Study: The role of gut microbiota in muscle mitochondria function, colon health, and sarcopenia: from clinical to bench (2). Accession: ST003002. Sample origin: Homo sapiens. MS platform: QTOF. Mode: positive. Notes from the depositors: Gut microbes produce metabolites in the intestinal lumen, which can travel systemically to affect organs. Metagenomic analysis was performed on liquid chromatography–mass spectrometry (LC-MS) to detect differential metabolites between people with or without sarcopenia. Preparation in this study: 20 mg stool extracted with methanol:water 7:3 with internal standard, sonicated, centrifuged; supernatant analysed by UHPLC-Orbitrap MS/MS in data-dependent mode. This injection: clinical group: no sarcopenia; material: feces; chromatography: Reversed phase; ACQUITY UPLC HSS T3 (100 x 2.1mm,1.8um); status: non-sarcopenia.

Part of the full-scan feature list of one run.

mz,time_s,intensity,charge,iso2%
392.254,510,1.4e3,1,-
437.193,511,1.1e3,1,-
415.211,512,9.9e2,-,-
256.964,516,1.2e3,-,-
319.224,518,1.9e3,-,-
223.170,519,2.5e4,1,-
245.151,519,1.2e3,-,-
444.367,520,1.5e3,1,-
454.293,521,1.2e4,1,-
476.275,521,3.5e3,1,-
400.342,523,1.7e4,1,2
424.342,525,1.1e3,-,-
496.340,527,3.7e3,1,-
518.321,527,1.1e3,1,-
501.354,528,1.1e3,-,-
371.258,531,1.6e3,1,-
426.358,538,1.3e4,1,3
279.232,545,1.2e3,-,-
104.993,550,1.2e3,-,-
358.368,552,1.4e3,1,-
227.125,557,5.2e3,-,-
185.115,557,3.1e3,-,-
510.355,561,2.4e3,1,-
441.262,575,4.2e4,1,2
419.279,575,1.5e4,1,4
859.532,575,7.6e3,1,9
436.306,575,7.1e3,1,-
285.185,575,2.9e3,1,-
303.196,575,2.8e3,1,-
199.148,575,2.0e3,-,-
457.234,575,1.2e3,-,-
428.372,586,1.2e3,-,-
473.288,588,1.9e4,1,3
451.305,588,5.9e3,1,-
317.211,588,2.7e3,1,-
299.201,589,1.2e3,1,-
283.263,591,1.8e3,1,-
345.238,591,1.9e3,1,-
324.290,596,2.3e4,1,2
346.271,596,1.7e3,-,-
600.467,604,1.3e3,-,-
556.441,605,1.4e3,-,-
321.240,605,9.3e3,1,-
299.258,605,2.4e3,-,-
281.247,605,2.0e3,1,-
641.471,605,1.0e3,1,-
343.222,606,2.1e3,1,-
512.415,607,2.0e3,-,-
473.344,609,1.1e3,-,-
468.389,610,2.1e3,-,-
429.319,610,1.6e3,-,-
424.363,611,1.6e3,1,-
574.319,616,1.1e3,1,-
280.264,620,3.7e3,1,-
441.298,621,8.1e3,1,4
436.342,621,2.4e3,1,-
300.290,624,4.0e3,1,-
538.386,625,1.5e3,1,-
600.416,625,1.2e3,-,-
503.383,631,1.6e3,1,-
658.509,633,1.4e3,-,-
367.282,636,1.2e3,-,-
614.483,637,2.7e3,1,-
352.321,637,1.4e3,1,-
445.367,638,1.5e3,1,-
326.305,640,8.1e3,1,-
570.457,640,3.8e3,1,-
531.387,640,1.1e3,1,-
526.431,643,5.0e3,1,-
483.408,643,1.2e3,-,-
560.368,643,1.6e3,1,-
538.387,644,1.3e4,1,3
482.405,644,5.4e3,-,-
487.360,645,2.2e3,1,-
438.379,646,4.4e3,1,-
443.335,646,2.8e3,1,-
399.308,646,1.6e3,-,-
394.353,647,2.7e3,1,-
256.264,650,3.1e3,1,-
548.300,656,1.3e3,1,-
531.274,657,2.3e3,1,-
654.331,659,1.2e3,1,-
282.280,663,3.1e4,1,1
628.498,667,1.1e3,-,-
369.298,668,2.9e3,1,-
563.265,670,1.1e4,1,5
496.420,672,2.2e3,-,-
452.394,672,1.9e3,1,-
584.472,672,1.4e3,-,-
540.446,675,1.8e3,1,-
457.349,678,1.5e3,1,-
408.368,679,1.5e3,1,-
469.328,680,1.5e3,1,-
447.347,681,3.0e3,1,-
227.125,688,1.7e3,-,-
445.367,692,1.5e3,1,-
427.357,693,5.6e3,1,-
485.360,693,3.5e3,1,13
338.342,695,9.2e3,1,-
227.125,698,1.6e3,-,-
185.115,698,1.1e3,-,-
395.313,701,1.6e3,1,-
529.889,722,1.2e3,1,-
227.125,724,3.5e3,1,-
185.115,724,2.1e3,-,-
107.967,724,1.5e3,-,-
80.948,725,1.1e3,-,-
130.109,725,1.1e3,-,-
104.107,726,8.5e3,-,-
268.999,726,2.2e4,1,-
104.993,726,1.3e4,-,-
186.995,726,7.5e3,-,-
284.972,726,5.7e3,-,-
351.002,726,4.9e3,-,-
433.004,726,4.6e3,-,-
515.007,726,3.2e3,-,-
448.978,726,2.1e3,-,-
366.975,726,1.6e3,-,-
202.969,727,1.3e3,-,-
344.984,727,3.6e3,-,-
262.982,728,5.0e3,-,-
404.992,728,1.3e3,-,-
124.024,728,3.1e3,-,-
420.970,728,2.6e3,-,-
322.990,728,2.2e3,-,-
180.979,728,5.4e3,-,-
240.987,728,4.2e3,1,14
398.976,728,1.9e3,1,-
282.014,728,1.1e3,-,-
338.968,729,9.6e3,1,-
496.956,729,3.4e3,1,-
157.018,729,3.0e3,-,-
260.957,729,1.5e3,-,-
654.944,729,1.1e3,-,-
256.965,730,6.0e4,1,1
98.976,730,4.2e4,-,-
414.954,730,1.6e4,1,4
140.002,730,1.1e4,1,-
572.942,730,5.2e3,1,8
297.991,730,2.5e3,-,-
432.926,730,1.5e3,-,-
158.997,730,1.2e3,-,-
315.006,730,1.1e3,-,-
730.930,730,1.0e3,-,-
274.937,730,3.0e3,-,-
276.933,730,1.4e3,-,-
157.975,731,4.0e3,-,-
159.970,731,1.5e3,-,-
104.993,740,1.2e3,-,-
185.115,744,2.7e3,-,-
163.133,747,1.5e3,-,-
256.964,750,1.9e3,-,-
177.948,767,1.7e3,-,-
136.922,767,1.1e3,-,-
103.956,779,4.0e3,-,-
105.954,782,1.9e3,-,-
98.962,797,1.1e3,-,-
98.962,804,1.0e3,-,-
